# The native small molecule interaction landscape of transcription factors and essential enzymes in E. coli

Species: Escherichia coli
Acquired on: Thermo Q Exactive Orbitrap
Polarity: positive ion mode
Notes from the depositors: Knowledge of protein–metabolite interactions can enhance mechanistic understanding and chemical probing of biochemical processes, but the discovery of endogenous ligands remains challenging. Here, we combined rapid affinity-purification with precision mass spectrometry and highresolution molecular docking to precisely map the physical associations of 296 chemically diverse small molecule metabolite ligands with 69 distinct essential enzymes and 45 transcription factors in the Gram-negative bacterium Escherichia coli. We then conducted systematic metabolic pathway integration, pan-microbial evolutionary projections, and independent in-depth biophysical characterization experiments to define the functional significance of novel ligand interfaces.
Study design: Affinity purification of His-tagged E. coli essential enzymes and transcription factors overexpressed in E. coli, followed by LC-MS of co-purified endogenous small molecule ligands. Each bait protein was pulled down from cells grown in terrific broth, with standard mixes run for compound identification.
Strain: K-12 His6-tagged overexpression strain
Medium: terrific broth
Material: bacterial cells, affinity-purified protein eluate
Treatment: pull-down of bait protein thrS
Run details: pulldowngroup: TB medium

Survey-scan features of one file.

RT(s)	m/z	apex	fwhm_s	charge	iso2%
212	414.032	3.1e4	17	-	-
214	144.138	5.2e4	10	-	-
215	531.148	5.9e4	65	-	-
219	155.117	4.1e4	18	-	-
220	196.070	4.2e4	17	-	-
221	553.129	7.1e4	83	-	-
221	309.168	5.2e4	12	-	-
221	377.178	3.9e4	28	-	-
223	329.244	6.3e4	17	-	-
223	240.221	4.6e4	50	-	-
225	204.246	3.5e4	15	-	-
225	525.084	3.4e4	8	-	-
227	144.138	6.4e4	13	-	-
228	200.219	5.9e4	36	-	-
228	509.140	5.6e4	83	-	-
229	118.260	3.4e4	14	-	-
230	298.017	3.5e4	12	-	-
230	224.257	3.3e4	23	-	-
233	184.888	5.0e4	15	-	-
234	186.911	5.9e4	15	-	-
234	255.219	5.0e4	10	-	-
234	118.093	4.1e4	13	-	-
234	143.154	3.5e4	17	-	-
236	293.173	4.4e4	24	-	-
236	324.169	4.3e4	27	-	-
241	877.818	4.7e4	17	-	-
241	536.233	4.3e4	12	-	-
242	192.174	3.6e4	10	-	-
243	180.101	4.4e4	37	-	-
247	317.218	4.5e4	13	-	-
252	493.407	5.7e4	19	-	-
255	304.096	5.6e4	36	-	-
257	509.140	7.0e4	40	-	-
257	381.190	4.8e4	24	-	-
259	404.179	4.7e4	14	-	-
260	1391.374	5.5e4	47	-	-
260	181.130	4.5e4	19	-	-
261	137.115	5.0e4	8	-	-
261	370.043	5.0e4	14	-	-
261	317.218	4.8e4	9	-	-
261	118.095	4.6e4	6	-	-
264	169.133	5.7e4	8	-	-
264	144.138	5.2e4	10	-	-
264	241.230	4.4e4	14	-	-
265	575.111	7.0e4	113	-	-
265	295.236	6.0e4	12	-	-
266	132.138	6.0e4	9	-	-
266	341.996	4.1e4	15	-	-
266	525.083	3.3e4	12	-	-
267	224.257	3.9e4	18	-	-
267	226.904	3.8e4	14	-	-
269	158.986	3.8e4	10	-	-
273	117.986	4.1e4	63	-	-
274	204.251	5.5e4	50	-	-
275	139.988	3.2e4	17	-	-
276	324.169	5.2e4	22	-	-
279	137.115	4.6e4	12	-	-
279	118.094	4.3e4	9	-	-
280	158.986	5.2e4	8	-	-
280	342.197	4.0e4	20	-	-
284	364.187	5.9e4	50	-	-
284	399.160	3.5e4	6	-	-
285	232.087	5.6e4	28	-	-
285	159.149	4.4e4	10	-	-
287	341.995	3.9e4	9	-	-
289	152.070	5.2e4	26	-	-
293	118.094	5.6e4	10	-	-
294	317.210	5.4e4	13	-	-
297	317.219	5.7e4	24	-	-
297	419.118	3.3e4	10	-	-
299	329.246	4.9e4	34	-	-
303	180.101	3.9e4	11	-	-
305	342.197	7.4e4	22	-	-
305	324.169	6.6e4	31	-	-
306	159.149	4.1e4	15	-	-
307	381.190	7.5e4	18	-	-
313	317.218	6.3e4	19	-	-
313	323.181	5.1e4	14	-	-
315	369.202	3.7e4	10	-	-
316	493.407	3.8e4	10	-	-
318	377.178	7.1e4	104	-	-
318	232.087	6.7e4	17	-	-
318	329.246	5.6e4	18	-	-
320	152.070	6.6e4	23	-	-
320	121.130	4.0e4	5	-	-
320	118.225	3.9e4	18	-	-
321	419.118	5.2e4	32	-	-
322	202.216	5.1e4	32	-	-
322	514.252	4.9e4	11	-	-
325	204.247	3.2e4	5	-	-
326	241.230	5.6e4	10	-	-
329	459.111	6.7e4	38	-	-
329	118.094	4.9e4	6	-	-
330	184.888	5.3e4	36	-	-
330	399.160	4.3e4	10	-	-
338	121.130	3.7e4	14	-	-
339	208.938	6.9e4	32	-	-
339	553.130	5.7e4	14	-	-
339	137.115	4.6e4	9	-	-
340	352.032	6.1e4	11	-	-
340	342.197	5.8e4	13	-	-
341	168.945	7.3e4	38	-	-
343	118.094	5.0e4	10	-	-
343	118.020	4.6e4	19	-	-
345	179.162	6.8e4	18	-	-
345	232.087	6.4e4	9	-	-
345	531.148	6.4e4	34	-	-
345	218.189	4.8e4	24	-	-
346	126.127	5.0e4	11	-	-
348	326.053	7.4e4	25	-	-
348	509.140	6.3e4	9	-	-
348	432.017	6.1e4	18	-	-
348	317.210	5.8e4	11	-	-
348	118.151	5.8e4	9	-	-
349	314.279	5.8e4	5	-	-
349	156.990	5.5e4	25	-	-
349	156.078	5.1e4	32	-	-
350	392.025	7.3e4	32	-	-
350	118.259	4.4e4	13	-	-
352	197.164	5.0e4	10	-	-
353	709.184	4.8e4	14	-	-
355	525.083	5.5e4	18	-	-
358	180.101	4.7e4	20	-	-
360	459.111	5.2e4	8	-	-
362	372.285	3.9e4	10	-	-
367	317.218	7.1e4	25	-	-
369	118.151	4.7e4	14	-	-
369	118.020	4.7e4	16	-	-
369	470.326	4.5e4	13	-	-
371	324.169	6.4e4	29	-	-
373	329.246	5.1e4	13	-	-
373	249.253	5.1e4	10	-	-
374	121.130	3.9e4	10	-	-
378	152.070	6.1e4	28	-	-
382	405.111	6.8e4	9	-	-
386	397.111	6.1e4	9	-	-
388	709.181	4.9e4	8	-	-
389	362.133	6.9e4	15	-	-
391	121.130	4.6e4	11	-	-
392	118.225	5.7e4	14	-	-
392	359.134	4.9e4	13	-	-
394	474.333	6.9e4	9	-	-
398	324.169	6.3e4	32	-	-
402	367.136	6.8e4	16	-	-
407	118.092	5.8e4	10	-	-
408	445.125	7.4e4	35	-	-
408	381.127	6.9e4	24	-	-
408	152.070	6.6e4	19	-	-
413	121.130	6.6e4	7	-	-
418	379.126	6.4e4	11	-	-
424	120.132	7.2e4	21	-	-
446	181.131	6.5e4	8	-	-
452	390.285	7.0e4	8	-	-
